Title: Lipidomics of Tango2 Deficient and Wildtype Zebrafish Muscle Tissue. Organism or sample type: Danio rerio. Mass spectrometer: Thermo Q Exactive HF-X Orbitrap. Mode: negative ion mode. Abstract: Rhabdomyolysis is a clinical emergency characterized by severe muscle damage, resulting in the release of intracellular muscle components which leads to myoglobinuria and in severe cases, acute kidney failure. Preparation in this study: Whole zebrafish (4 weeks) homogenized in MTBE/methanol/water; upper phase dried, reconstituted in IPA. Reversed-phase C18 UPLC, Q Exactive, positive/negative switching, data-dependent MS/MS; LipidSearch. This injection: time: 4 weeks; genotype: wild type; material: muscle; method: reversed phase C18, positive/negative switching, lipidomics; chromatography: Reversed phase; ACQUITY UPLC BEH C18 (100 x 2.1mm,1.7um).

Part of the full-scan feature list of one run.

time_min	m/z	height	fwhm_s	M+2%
9.92	819.5780	3.2e6	9	-
9.92	1517.1205	2.5e6	5	52
9.92	700.5312	2.2e6	7	-
9.92	906.6188	1.8e6	6	-
9.92	818.5374	1.6e6	16	-
9.92	862.6138	1.5e6	9	-
9.92	737.5404	1.5e6	7	-
9.92	1452.0478	9.5e5	9	-
9.92	1044.8593	9.3e5	5	-
9.94	593.5536	3.1e6	6	-
9.94	1453.0736	1.7e6	6	-
9.94	1478.0650	1.6e6	9	-
9.94	892.6075	1.1e6	7	-
9.96	1017.8398	2.4e6	7	-
9.96	1007.9009	2.4e6	15	-
9.96	781.6357	1.3e6	5	-
9.96	863.5472	1.2e6	9	-
9.96	721.6125	1.1e6	5	-
9.98	726.5467	2.8e6	14	-
9.98	794.5343	2.0e6	6	-
9.98	1504.0810	1.7e6	11	-
9.98	579.5381	1.1e6	7	-
10.00	699.4989	3.5e6	8	-
10.00	1540.2037	2.0e6	5	-
10.00	570.5117	1.9e6	6	-
10.00	1656.1672	1.3e6	10	-
10.00	844.0694	1.2e6	31	-
10.02	870.5501	2.6e6	8	-
10.02	873.5535	2.3e6	8	-
10.02	671.4675	1.3e6	10	-
10.02	591.5740	5.9e5	12	-
10.04	819.5485	2.8e6	6	-
10.04	725.5149	2.2e6	9	-
10.04	848.5835	2.0e6	9	-
10.04	1592.1043	1.7e6	10	-
10.04	1551.1103	1.6e6	9	-
10.04	1577.1178	1.5e6	9	-
10.04	480.3102	1.4e6	11	-
10.04	954.6274	1.2e6	6	-
10.04	1544.1318	1.1e6	6	-
10.04	795.5378	1.0e6	6	-
10.07	697.4819	1.4e6	11	-
10.09	727.5143	2.9e6	7	-
10.09	787.5720	2.5e6	14	-
10.09	1618.1127	1.9e6	10	-
10.09	555.3856	1.7e6	7	-
10.09	281.2487	1.3e6	27	-
10.09	770.5066	1.1e6	8	-
10.11	816.5573	2.7e6	9	-
10.11	756.5208	2.5e6	7	-
10.11	782.5364	2.3e6	9	-
10.11	723.5188	1.8e6	9	-
10.11	696.4996	1.7e6	9	-
10.11	1537.1160	1.3e6	12	-
10.11	814.5670	1.3e6	6	-
10.11	303.2331	9.1e5	5	-
10.13	1568.1113	3.3e6	5	-
10.13	1510.0893	1.7e6	10	-
10.13	1628.1582	1.7e6	5	-
10.13	1484.0790	1.5e6	11	-
10.13	1694.1397	9.5e5	5	-
10.13	648.0494	9.5e5	7	-
10.15	1539.1053	1.9e6	6	-
10.15	844.5897	1.9e6	5	-
10.15	807.5772	1.8e6	7	-
10.15	860.5463	1.4e6	27	-
10.15	1674.1781	1.1e6	5	-
10.15	568.4961	9.6e5	5	-
10.17	784.5164	2.6e6	28	-
10.17	922.6228	2.4e6	7	-
10.17	435.0228	7.9e5	33	-
10.17	833.5190	6.9e5	5	-
10.19	1642.1139	2.7e6	9	-
10.19	842.5505	1.9e6	6	-
10.19	869.5696	1.6e6	6	-
10.19	329.2492	1.0e6	7	-
10.21	1504.0813	3.1e6	6	57
10.21	797.5391	1.9e6	5	-
10.21	1570.1716	1.3e6	9	-
10.21	745.6116	1.1e6	7	-
10.23	1495.0418	2.9e6	5	-
10.23	1607.1220	1.9e6	16	-
10.23	1488.1046	1.8e6	7	-
10.23	825.5885	1.6e6	23	-
10.23	1464.1048	1.2e6	6	-
10.23	824.5450	1.0e6	22	-
10.23	1565.1252	6.5e5	10	-
10.25	327.2335	3.2e6	7	-
10.25	1466.0679	2.3e6	5	78
10.25	590.4939	2.2e6	5	-
10.25	436.2838	2.2e6	6	-
10.25	814.5038	1.7e6	9	-
10.25	1452.1065	1.7e6	5	-
10.25	328.2365	1.5e6	6	-
10.25	327.0058	5.5e5	6	-
10.27	796.6023	2.0e6	5	-
10.27	1277.0583	2.0e6	5	-
10.27	462.3005	1.3e6	6	-
10.27	844.5147	1.1e6	6	-
10.27	782.4992	8.8e5	13	-
